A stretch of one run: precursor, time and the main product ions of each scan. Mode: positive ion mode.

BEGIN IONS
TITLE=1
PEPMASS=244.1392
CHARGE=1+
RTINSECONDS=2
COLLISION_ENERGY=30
161.066 100
119.019 96
142.035 64
179.076 53
137.029 29
160.045 27
101.009 27
161.029 7
179.039 6
124.025 6
184.081 6
END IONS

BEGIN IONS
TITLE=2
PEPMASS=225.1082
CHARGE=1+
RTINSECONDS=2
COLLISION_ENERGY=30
142.035 100
119.019 49
161.066 44
160.045 32
179.076 25
137.029 18
101.009 10
124.024 10
184.081 5
101.950 4
165.051 4
179.040 3
113.026 2
154.880 2
END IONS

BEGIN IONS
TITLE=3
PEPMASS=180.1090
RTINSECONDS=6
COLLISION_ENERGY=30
59.061 100
97.992 9
END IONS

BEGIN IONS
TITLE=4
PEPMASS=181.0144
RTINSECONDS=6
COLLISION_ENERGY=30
98.976 100
116.986 68
134.996 25
116.973 15
140.991 7
158.012 6
140.002 4
123.081 4
139.988 3
121.102 3
140.105 3
56.966 3
END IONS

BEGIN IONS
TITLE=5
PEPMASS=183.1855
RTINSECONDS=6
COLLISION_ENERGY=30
183.185 100
142.035 66
160.046 47
98.985 42
127.016 37
118.968 31
141.983 20
92.102 16
100.113 16
155.046 15
123.080 13
137.030 12
62.046 11
66.012 10
END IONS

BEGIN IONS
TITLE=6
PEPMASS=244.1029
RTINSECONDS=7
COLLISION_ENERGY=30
119.019 100
161.066 77
142.035 67
179.076 41
101.009 31
137.029 27
160.045 14
124.024 9
161.030 7
101.950 4
184.082 4
143.055 4
179.040 3
117.001 3
END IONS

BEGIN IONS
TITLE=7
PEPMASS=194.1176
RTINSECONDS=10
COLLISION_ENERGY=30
194.117 100
135.044 37
79.880 20
END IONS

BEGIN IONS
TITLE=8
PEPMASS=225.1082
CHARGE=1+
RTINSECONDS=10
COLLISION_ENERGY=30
142.035 100
119.019 70
161.066 35
160.045 31
137.029 22
179.076 18
101.009 13
124.024 9
101.950 3
184.082 3
87.061 2
82.075 2
END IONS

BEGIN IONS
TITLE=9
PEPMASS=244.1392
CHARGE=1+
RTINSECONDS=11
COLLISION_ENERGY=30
119.019 100
161.066 91
142.035 65
179.076 51
101.009 31
137.029 28
160.045 15
124.025 10
92.103 7
179.040 6
143.056 6
101.950 5
179.978 5
205.818 4
END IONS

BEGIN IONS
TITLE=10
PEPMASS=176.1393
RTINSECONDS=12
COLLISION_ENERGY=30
120.045 100
105.034 89
116.972 74
152.969 36
118.086 30
176.143 26
53.916 18
58.999 15
END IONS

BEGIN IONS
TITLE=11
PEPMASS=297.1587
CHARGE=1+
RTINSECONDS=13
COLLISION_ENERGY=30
59.061 100
239.105 28
END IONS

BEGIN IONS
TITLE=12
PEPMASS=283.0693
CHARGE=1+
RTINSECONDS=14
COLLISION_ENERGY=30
283.069 100
152.960 1
239.044 1
END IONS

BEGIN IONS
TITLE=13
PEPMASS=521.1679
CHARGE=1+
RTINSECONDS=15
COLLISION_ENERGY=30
283.070 100
261.088 6
299.043 4
END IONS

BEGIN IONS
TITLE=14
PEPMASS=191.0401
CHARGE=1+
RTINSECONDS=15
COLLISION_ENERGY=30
191.040 100
173.030 15
62.983 3
114.893 1
120.003 1
62.061 1
116.891 1
END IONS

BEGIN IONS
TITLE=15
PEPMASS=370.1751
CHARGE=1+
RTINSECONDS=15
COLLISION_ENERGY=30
132.077 100
90.056 9
END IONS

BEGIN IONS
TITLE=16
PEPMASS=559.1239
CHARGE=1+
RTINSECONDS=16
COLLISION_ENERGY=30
299.044 100
283.070 8
112.896 7
114.893 4
301.041 2
END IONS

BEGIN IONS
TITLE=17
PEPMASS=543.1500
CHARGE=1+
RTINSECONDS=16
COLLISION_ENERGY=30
283.069 100
299.042 5
112.896 4
543.150 4
96.922 3
98.919 2
END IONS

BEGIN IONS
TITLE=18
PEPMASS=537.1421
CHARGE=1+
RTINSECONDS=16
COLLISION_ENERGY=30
299.044 100
315.017 9
112.896 6
277.062 5
114.893 3
283.070 2
END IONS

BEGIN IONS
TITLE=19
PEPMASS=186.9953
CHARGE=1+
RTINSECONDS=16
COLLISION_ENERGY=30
104.993 100
112.896 5
END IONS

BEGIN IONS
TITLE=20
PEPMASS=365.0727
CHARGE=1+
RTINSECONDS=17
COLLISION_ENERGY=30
283.069 100
END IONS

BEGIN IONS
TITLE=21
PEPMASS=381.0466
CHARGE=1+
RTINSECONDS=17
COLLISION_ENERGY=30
299.044 100
283.070 4
END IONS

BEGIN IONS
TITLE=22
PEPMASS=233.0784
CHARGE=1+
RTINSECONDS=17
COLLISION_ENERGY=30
233.078 100
114.893 18
192.043 11
112.896 9
191.040 6
196.878 6
192.025 6
135.978 5
88.923 5
94.930 4
126.110 4
132.068 4
58.053 4
54.023 4
END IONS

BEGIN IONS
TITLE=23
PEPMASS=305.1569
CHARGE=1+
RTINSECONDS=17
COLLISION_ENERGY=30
305.157 100
112.896 16
222.987 15
207.014 13
264.088 7
142.948 6
80.948 6
114.893 5
140.936 4
104.993 4
82.945 4
186.911 3
290.318 3
263.085 3
END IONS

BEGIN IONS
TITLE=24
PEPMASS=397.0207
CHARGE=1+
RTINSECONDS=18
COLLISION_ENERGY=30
299.044 100
315.017 37
END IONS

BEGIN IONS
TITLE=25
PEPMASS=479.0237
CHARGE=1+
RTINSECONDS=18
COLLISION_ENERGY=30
299.044 100
315.017 68
114.893 5
112.896 3
150.977 2
92.103 2
END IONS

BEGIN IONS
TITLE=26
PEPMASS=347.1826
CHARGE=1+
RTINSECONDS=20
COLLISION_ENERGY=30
347.182 100
207.015 38
207.050 8
92.102 6
END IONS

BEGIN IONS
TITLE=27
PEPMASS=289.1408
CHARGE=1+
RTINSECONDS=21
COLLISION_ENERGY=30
162.976 100
207.015 80
289.138 73
208.982 52
120.966 41
190.971 33
207.050 24
104.993 16
191.040 15
233.826 12
170.991 12
90.990 11
95.086 11
69.896 10
END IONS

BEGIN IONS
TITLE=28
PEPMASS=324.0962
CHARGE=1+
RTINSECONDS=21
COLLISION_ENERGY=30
283.069 100
END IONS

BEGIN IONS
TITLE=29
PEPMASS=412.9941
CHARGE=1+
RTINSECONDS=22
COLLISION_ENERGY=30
315.017 100
126.399 5
400.672 5
95.532 5
63.310 4
END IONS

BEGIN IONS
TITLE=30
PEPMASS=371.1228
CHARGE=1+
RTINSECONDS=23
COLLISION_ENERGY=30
371.123 100
180.903 34
207.014 22
92.104 13
207.050 13
91.058 12
285.009 9
271.747 8
239.106 7
346.168 7
END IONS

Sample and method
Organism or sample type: Homo sapiens
MS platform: Thermo Q Exactive Orbitrap
Method: lipidomics, positive mode
Extract: MeOH:MeCN:H2O (5:3:2)
Material: cultured CD34+-derived reticulocytes
Project: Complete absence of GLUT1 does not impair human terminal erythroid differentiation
